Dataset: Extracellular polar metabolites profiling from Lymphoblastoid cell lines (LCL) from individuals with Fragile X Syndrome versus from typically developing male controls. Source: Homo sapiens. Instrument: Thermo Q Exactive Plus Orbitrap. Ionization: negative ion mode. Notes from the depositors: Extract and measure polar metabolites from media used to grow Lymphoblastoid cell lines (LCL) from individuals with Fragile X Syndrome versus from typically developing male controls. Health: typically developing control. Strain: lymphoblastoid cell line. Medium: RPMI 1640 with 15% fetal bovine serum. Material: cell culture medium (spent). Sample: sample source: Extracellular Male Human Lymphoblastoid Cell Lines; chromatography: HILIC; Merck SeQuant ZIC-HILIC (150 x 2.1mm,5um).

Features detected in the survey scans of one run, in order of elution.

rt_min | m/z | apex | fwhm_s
7.90 | 219.033 | 1.7e5 | 30
7.90 | 300.039 | 1.2e5 | 35
7.90 | 169.097 | 1.1e5 | 26
7.90 | 154.086 | 1.0e5 | 17
7.90 | 427.126 | 1.0e5 | 35
7.90 | 233.043 | 9.1e4 | 17
7.90 | 207.051 | 9.0e4 | 13
7.90 | 94.037 | 7.8e4 | 6
7.90 | 463.094 | 7.3e4 | 20
7.90 | 233.154 | 5.2e4 | 4
7.90 | 294.179 | 4.6e4 | 23
7.91 | 233.991 | 8.8e4 | 11
7.91 | 412.087 | 7.1e4 | 7
7.91 | 260.919 | 5.8e4 | 12
7.93 | 175.062 | 4.6e5 | 6
7.93 | 150.066 | 4.5e5 | 6
7.93 | 124.050 | 4.5e5 | 7
7.93 | 202.073 | 3.9e5 | 6
7.93 | 108.019 | 3.8e5 | 6
7.93 | 189.077 | 3.7e5 | 6
7.93 | 162.066 | 3.6e5 | 7
7.93 | 194.049 | 3.4e5 | 11
7.93 | 93.008 | 3.3e5 | 7
7.93 | 110.035 | 3.2e5 | 7
7.93 | 172.062 | 3.2e5 | 7
7.93 | 187.062 | 3.2e5 | 7
7.93 | 146.035 | 2.8e5 | 6
7.93 | 173.046 | 2.5e5 | 6
7.93 | 146.071 | 2.5e5 | 7
7.93 | 138.066 | 2.4e5 | 7
7.93 | 216.089 | 2.4e5 | 6
7.93 | 177.077 | 2.4e5 | 7
7.93 | 292.104 | 2.3e5 | 10
7.93 | 215.022 | 2.2e5 | 23
7.93 | 228.089 | 2.1e5 | 4
7.93 | 184.062 | 2.1e5 | 6
7.93 | 123.019 | 2.0e5 | 6
7.93 | 225.089 | 1.9e5 | 5
7.93 | 116.024 | 1.9e5 | 7
7.93 | 164.046 | 1.8e5 | 6
7.93 | 188.057 | 1.8e5 | 6
7.93 | 134.071 | 1.7e5 | 7
7.93 | 205.035 | 1.7e5 | 28
7.93 | 150.030 | 1.7e5 | 4
7.93 | 152.045 | 1.6e5 | 7
7.93 | 191.056 | 1.6e5 | 10
7.93 | 183.067 | 1.5e5 | 7
7.93 | 139.002 | 1.5e5 | 13
7.93 | 120.019 | 1.5e5 | 6
7.93 | 108.055 | 1.4e5 | 7
7.93 | 96.055 | 1.4e5 | 14
7.93 | 243.100 | 1.4e5 | 6
7.93 | 226.073 | 1.3e5 | 6
7.93 | 85.998 | 1.3e5 | 14
7.93 | 164.082 | 1.3e5 | 4
7.93 | 141.016 | 1.3e5 | 28
7.93 | 255.100 | 1.3e5 | 4
7.93 | 258.922 | 1.2e5 | 6
7.93 | 232.083 | 1.2e5 | 4
7.93 | 239.105 | 1.1e5 | 6
7.93 | 213.077 | 1.1e5 | 6
7.93 | 153.016 | 9.9e4 | 24
7.93 | 224.093 | 9.8e4 | 4
7.93 | 111.055 | 9.6e4 | 26
7.93 | 241.084 | 9.2e4 | 7
7.93 | 229.084 | 9.1e4 | 7
7.93 | 240.089 | 8.9e4 | 7
7.93 | 215.056 | 8.4e4 | 7
7.93 | 424.087 | 7.7e4 | 6
7.93 | 138.019 | 7.5e4 | 14
7.93 | 223.073 | 7.2e4 | 7
7.93 | 221.104 | 7.0e4 | 4
7.93 | 384.104 | 6.8e4 | 9
7.93 | 205.072 | 6.3e4 | 7
7.93 | 282.111 | 6.3e4 | 9
7.93 | 222.078 | 5.5e4 | 4
7.93 | 354.094 | 5.4e4 | 10
7.93 | 251.105 | 5.2e4 | 6
7.93 | 139.006 | 5.0e4 | 6
7.93 | 253.217 | 4.9e4 | 13
7.93 | 249.089 | 4.8e4 | 3
7.93 | 276.100 | 4.6e4 | 4
7.93 | 271.091 | 1.1e5 | 10
7.93 | 230.104 | 8.8e4 | 6
7.93 | 267.100 | 7.0e4 | 7
7.95 | 130.061 | 2.4e5 | 6
7.95 | 139.983 | 1.8e5 | 16
7.95 | 72.008 | 1.6e5 | 11
7.95 | 269.116 | 7.3e4 | 9
7.95 | 140.045 | 7.0e4 | 6
7.95 | 110.975 | 6.9e4 | 9
7.95 | 340.070 | 6.3e4 | 4
7.95 | 281.116 | 6.1e4 | 4
7.95 | 100.003 | 5.8e4 | 14
7.95 | 230.068 | 5.7e4 | 4
7.96 | 306.100 | 1.4e5 | 10
7.97 | 353.090 | 3.0e5 | 13
7.97 | 212.053 | 1.6e5 | 17
7.97 | 365.090 | 1.4e5 | 24
7.97 | 217.119 | 1.3e5 | 10
7.97 | 307.085 | 1.1e5 | 29
7.97 | 126.055 | 7.7e4 | 7
8.00 | 112.039 | 3.0e5 | 50
8.00 | 194.045 | 2.7e5 | 14
8.00 | 155.064 | 2.1e5 | 6
8.00 | 157.086 | 1.3e5 | 36
8.00 | 150.055 | 1.2e5 | 7
8.00 | 78.917 | 1.1e5 | 14
8.00 | 224.054 | 8.8e4 | 11
8.00 | 135.970 | 8.5e4 | 16
8.00 | 352.093 | 7.8e4 | 12
8.00 | 269.212 | 6.1e4 | 77
8.00 | 271.102 | 5.3e4 | 9
8.00 | 283.091 | 1.2e5 | 10
8.02 | 484.000 | 3.7e5 | 26
8.02 | 176.071 | 1.1e5 | 45
8.02 | 217.083 | 9.8e4 | 13
8.02 | 356.959 | 7.2e4 | 17
8.02 | 282.065 | 5.9e4 | 18
8.05 | 162.076 | 3.7e5 | 11
8.05 | 317.024 | 1.4e5 | 16
8.05 | 170.996 | 1.0e5 | 21
8.05 | 195.905 | 8.6e4 | 8
8.05 | 185.111 | 7.9e4 | 7
8.05 | 127.075 | 6.2e4 | 6
8.05 | 801.835 | 5.9e4 | 7
8.05 | 349.162 | 5.5e4 | 14
8.05 | 139.014 | 4.7e4 | 6
8.05 | 283.102 | 1.5e5 | 9
8.07 | 127.050 | 4.3e5 | 4
8.07 | 401.076 | 1.9e5 | 17
8.07 | 297.039 | 1.6e5 | 16
8.07 | 175.024 | 1.4e5 | 33
8.07 | 110.071 | 1.1e5 | 13
8.07 | 425.034 | 9.0e4 | 16
8.07 | 103.998 | 7.8e4 | 6
8.07 | 239.023 | 7.6e4 | 4
8.07 | 222.061 | 6.4e4 | 12
8.07 | 482.004 | 6.1e4 | 24
8.07 | 367.086 | 1.3e5 | 23
8.07 | 248.080 | 1.3e5 | 29
8.07 | 488.003 | 1.0e5 | 24
8.07 | 366.085 | 5.2e4 | 24
8.09 | 114.933 | 3.9e5 | 28
8.09 | 72.016 | 2.8e5 | 30
8.09 | 105.018 | 1.5e5 | 34
8.09 | 261.979 | 1.5e5 | 24
8.09 | 147.029 | 1.5e5 | 23
8.09 | 163.049 | 1.3e5 | 24
8.09 | 239.140 | 1.2e5 | 30
8.09 | 256.095 | 1.1e5 | 13
8.09 | 93.044 | 1.1e5 | 33
8.09 | 283.114 | 1.1e5 | 7
8.09 | 127.039 | 8.0e4 | 23
8.09 | 534.219 | 7.2e4 | 13
8.09 | 141.003 | 6.6e4 | 9
8.09 | 260.981 | 5.9e4 | 4
8.09 | 245.991 | 5.0e4 | 11
8.09 | 341.109 | 4.7e4 | 8
8.09 | 329.097 | 4.6e4 | 13
8.10 | 242.080 | 2.0e5 | 8
8.10 | 296.047 | 1.8e5 | 14
8.10 | 341.040 | 9.1e4 | 9
8.12 | 424.032 | 4.5e5 | 14
8.12 | 484.999 | 3.9e5 | 24
8.12 | 211.082 | 3.9e5 | 13
8.12 | 139.002 | 1.5e5 | 8
8.12 | 197.021 | 1.4e5 | 13
8.12 | 243.055 | 1.3e5 | 20
8.12 | 247.059 | 1.3e5 | 11
8.12 | 298.102 | 1.2e5 | 6
8.12 | 417.188 | 1.2e5 | 22
8.12 | 176.038 | 1.1e5 | 14
8.12 | 148.990 | 8.8e4 | 21
8.12 | 383.065 | 8.2e4 | 27
8.12 | 387.165 | 6.9e4 | 8
8.12 | 277.033 | 6.6e4 | 13
8.12 | 249.056 | 6.6e4 | 6
8.12 | 98.060 | 6.4e4 | 8
8.12 | 250.093 | 6.1e4 | 13
8.12 | 173.082 | 6.1e4 | 6
8.12 | 299.030 | 5.0e4 | 8
8.12 | 505.248 | 4.9e4 | 26
8.12 | 227.114 | 4.9e4 | 13
8.12 | 486.000 | 2.8e5 | 24
8.12 | 489.002 | 2.5e5 | 24
8.12 | 270.003 | 9.9e4 | 14
8.12 | 316.115 | 8.4e4 | 18
8.12 | 221.012 | 8.1e4 | 17
8.12 | 422.016 | 6.4e4 | 20
8.14 | 129.018 | 4.7e5 | 31
8.14 | 111.007 | 4.7e5 | 25
8.14 | 141.018 | 4.3e5 | 24
8.14 | 220.101 | 3.7e5 | 23
8.14 | 110.023 | 3.6e5 | 40
8.14 | 481.001 | 3.3e5 | 24
8.14 | 96.976 | 2.9e5 | 20
8.14 | 86.031 | 1.6e5 | 24
8.14 | 334.126 | 1.6e5 | 12
8.14 | 228.990 | 1.3e5 | 18
8.14 | 205.052 | 1.3e5 | 26
8.14 | 328.117 | 9.5e4 | 10
8.14 | 78.958 | 9.2e4 | 11
8.14 | 239.115 | 8.7e4 | 11
8.14 | 123.044 | 7.6e4 | 11
8.14 | 365.052 | 7.3e4 | 17
8.14 | 311.128 | 6.8e4 | 10
8.14 | 444.086 | 6.7e4 | 16
8.14 | 91.777 | 6.6e4 | 16
8.14 | 283.058 | 6.1e4 | 4
8.14 | 322.946 | 5.5e4 | 6
8.14 | 241.094 | 5.0e4 | 8
8.14 | 384.119 | 4.9e4 | 11
8.14 | 318.096 | 1.5e5 | 11
8.14 | 350.048 | 4.9e4 | 14
8.16 | 237.124 | 4.5e5 | 33
8.16 | 177.039 | 3.2e5 | 31
8.16 | 399.131 | 3.2e5 | 11
8.16 | 445.083 | 2.6e5 | 14
8.16 | 144.037 | 2.4e5 | 26
8.16 | 118.926 | 2.2e5 | 28
8.16 | 227.992 | 2.1e5 | 14
8.16 | 265.148 | 1.7e5 | 30
8.16 | 151.983 | 1.7e5 | 21
8.16 | 115.002 | 1.5e5 | 36
8.16 | 97.057 | 1.1e5 | 17
8.16 | 304.071 | 9.0e4 | 8
8.16 | 346.056 | 8.6e4 | 11
8.16 | 96.984 | 8.4e4 | 6
8.16 | 387.152 | 8.0e4 | 23
8.16 | 366.049 | 6.9e4 | 8
8.16 | 150.055 | 5.3e4 | 7
8.16 | 324.946 | 4.7e4 | 6
8.17 | 269.088 | 2.2e5 | 26
8.17 | 309.119 | 1.6e5 | 10
8.17 | 322.113 | 1.3e5 | 10
8.17 | 402.165 | 9.6e4 | 10
8.19 | 159.029 | 3.7e5 | 33
8.19 | 180.087 | 3.1e5 | 11
8.19 | 339.200 | 2.1e5 | 30
8.19 | 123.008 | 2.0e5 | 33
8.19 | 304.978 | 1.5e5 | 19
8.19 | 385.116 | 1.5e5 | 16
8.19 | 143.070 | 1.3e5 | 37
8.19 | 109.028 | 1.2e5 | 13
8.19 | 221.066 | 1.1e5 | 13
8.19 | 268.104 | 1.0e5 | 11
8.19 | 312.172 | 9.5e4 | 30
8.19 | 398.135 | 9.0e4 | 10
8.19 | 335.095 | 6.7e4 | 7
8.19 | 554.158 | 2.3e5 | 13
8.19 | 297.153 | 2.0e5 | 28
8.19 | 367.081 | 1.9e5 | 27
8.19 | 280.980 | 1.2e5 | 14
8.19 | 281.027 | 5.3e4 | 10
8.19 | 244.083 | 5.0e4 | 23
8.21 | 555.155 | 4.7e5 | 12
8.21 | 382.104 | 4.4e5 | 13
8.21 | 121.051 | 3.0e5 | 6
8.21 | 79.956 | 2.9e5 | 7
8.21 | 113.034 | 2.7e5 | 7
8.21 | 101.060 | 2.1e5 | 251
8.21 | 475.166 | 1.3e5 | 10
8.21 | 300.120 | 1.3e5 | 17
8.21 | 263.125 | 1.3e5 | 13
8.21 | 125.005 | 1.1e5 | 8
8.21 | 385.092 | 1.1e5 | 10
8.21 | 358.046 | 9.0e4 | 13
8.21 | 357.152 | 8.6e4 | 10
8.21 | 227.104 | 7.5e4 | 28
8.21 | 238.127 | 7.3e4 | 27
8.21 | 227.065 | 7.2e4 | 6
8.21 | 384.025 | 4.7e4 | 18
8.23 | 225.061 | 4.5e5 | 24
8.23 | 141.018 | 4.3e5 | 8
8.23 | 121.028 | 3.6e5 | 93
8.23 | 218.066 | 3.5e5 | 11
8.23 | 115.039 | 3.1e5 | 63
8.23 | 384.104 | 2.2e5 | 13
8.23 | 94.028 | 2.1e5 | 43
8.23 | 267.048 | 2.0e5 | 10
8.23 | 259.057 | 1.6e5 | 8
8.23 | 162.066 | 1.3e5 | 6
8.23 | 157.013 | 1.2e5 | 13
8.23 | 239.064 | 1.2e5 | 13
8.23 | 217.071 | 1.0e5 | 7
8.23 | 229.987 | 8.3e4 | 17
8.23 | 213.186 | 8.2e4 | 7
8.23 | 329.087 | 6.8e4 | 16
8.23 | 510.101 | 6.7e4 | 10
8.23 | 103.998 | 6.6e4 | 7
8.23 | 230.992 | 6.0e4 | 4
8.23 | 248.581 | 5.1e4 | 4
8.23 | 467.031 | 5.1e4 | 14
8.23 | 303.982 | 4.8e4 | 17
8.23 | 503.119 | 4.6e4 | 16
8.24 | 280.986 | 1.5e5 | 14
8.24 | 403.102 | 8.5e4 | 11
8.24 | 261.003 | 8.0e4 | 8
8.24 | 356.150 | 6.4e4 | 16
8.24 | 571.150 | 5.3e4 | 8
8.26 | 276.987 | 3.4e5 | 17
8.26 | 145.043 | 3.2e5 | 10
8.26 | 125.010 | 3.1e5 | 16
8.26 | 432.129 | 2.4e5 | 9
8.26 | 327.130 | 2.0e5 | 11
8.26 | 84.008 | 1.9e5 | 45
8.26 | 145.077 | 1.8e5 | 11
8.26 | 131.090 | 1.8e5 | 89
8.26 | 96.984 | 7.5e4 | 11
8.26 | 535.157 | 7.3e4 | 14
8.26 | 170.996 | 7.3e4 | 6
8.26 | 227.052 | 7.0e4 | 13
8.26 | 325.105 | 6.3e4 | 6
8.26 | 367.136 | 6.2e4 | 4
8.26 | 427.072 | 6.0e4 | 13
8.26 | 452.006 | 5.8e4 | 11
8.26 | 449.005 | 5.5e4 | 10
8.26 | 144.066 | 5.3e4 | 6
8.26 | 451.004 | 8.8e4 | 13
8.28 | 145.073 | 3.5e5 | 14
8.28 | 193.035 | 3.3e5 | 14
8.28 | 291.131 | 2.2e5 | 13
8.28 | 242.960 | 2.2e5 | 16
8.28 | 494.168 | 2.0e5 | 10
8.28 | 481.164 | 1.7e5 | 18
8.28 | 116.034 | 1.6e5 | 44
8.28 | 99.055 | 1.5e5 | 17
8.28 | 407.040 | 1.2e5 | 12
8.28 | 184.062 | 1.1e5 | 6
8.28 | 137.891 | 9.9e4 | 7
8.28 | 502.121 | 9.2e4 | 14
8.28 | 451.174 | 8.8e4 | 8
8.28 | 447.007 | 8.7e4 | 11
8.28 | 434.994 | 8.5e4 | 7
8.28 | 390.037 | 7.2e4 | 13
8.28 | 455.007 | 6.9e4 | 10
8.28 | 223.028 | 4.9e4 | 7
8.28 | 497.113 | 4.9e4 | 10
8.29 | 457.130 | 9.8e4 | 9
8.29 | 450.005 | 8.2e4 | 11
8.29 | 330.024 | 6.0e4 | 14
8.30 | 458.126 | 3.9e5 | 8
8.30 | 84.044 | 3.6e5 | 17
8.30 | 157.051 | 3.4e5 | 10
8.30 | 356.051 | 2.3e5 | 17
8.30 | 286.060 | 2.1e5 | 4
8.30 | 271.004 | 1.4e5 | 10
8.30 | 191.019 | 1.3e5 | 10
8.30 | 627.221 | 1.2e5 | 16
8.30 | 78.965 | 1.0e5 | 16
8.30 | 314.104 | 9.8e4 | 13
8.30 | 110.071 | 8.6e4 | 8
8.30 | 196.072 | 8.3e4 | 6
8.30 | 233.103 | 8.1e4 | 8
8.30 | 381.085 | 7.9e4 | 14
8.30 | 348.048 | 7.9e4 | 10
8.30 | 128.071 | 7.3e4 | 37
8.30 | 267.091 | 6.4e4 | 13
8.30 | 240.089 | 6.4e4 | 11
8.30 | 246.099 | 6.4e4 | 4
8.30 | 251.105 | 6.0e4 | 4
8.30 | 365.136 | 5.6e4 | 14
8.30 | 382.048 | 5.5e4 | 8
8.31 | 332.115 | 2.1e5 | 8
8.31 | 289.104 | 6.1e4 | 16
8.33 | 292.059 | 4.3e5 | 15
8.33 | 79.956 | 3.6e5 | 10
8.33 | 347.051 | 2.9e5 | 11
8.33 | 311.110 | 2.9e5 | 13
8.33 | 236.077 | 2.1e5 | 20
8.33 | 495.116 | 1.9e5 | 14
8.33 | 200.056 | 1.7e5 | 34
8.33 | 165.018 | 1.5e5 | 17
8.33 | 77.968 | 1.4e5 | 78
8.33 | 257.078 | 1.4e5 | 10
8.33 | 164.071 | 1.3e5 | 31
8.33 | 201.965 | 9.1e4 | 6
8.33 | 323.079 | 8.2e4 | 11
8.33 | 229.083 | 7.1e4 | 16
8.33 | 230.067 | 6.6e4 | 17
8.33 | 349.046 | 1.2e5 | 10
8.35 | 459.170 | 4.0e5 | 16
8.35 | 494.118 | 2.8e5 | 15
8.35 | 315.101 | 2.5e5 | 13
8.35 | 126.018 | 2.3e5 | 17
8.35 | 185.041 | 1.4e5 | 10
8.35 | 453.005 | 1.4e5 | 14
8.35 | 661.172 | 9.3e4 | 14
8.35 | 607.228 | 7.7e4 | 16
8.35 | 438.115 | 6.8e4 | 10
8.35 | 228.099 | 6.6e4 | 6
8.35 | 409.041 | 5.9e4 | 16
8.35 | 295.094 | 5.6e4 | 13
8.35 | 253.056 | 5.3e4 | 14
8.35 | 228.205 | 5.1e4 | 4
8.38 | 266.088 | 4.3e5 | 14
8.38 | 180.066 | 3.5e5 | 13
8.38 | 100.039 | 2.7e5 | 26
8.38 | 114.038 | 1.8e5 | 10
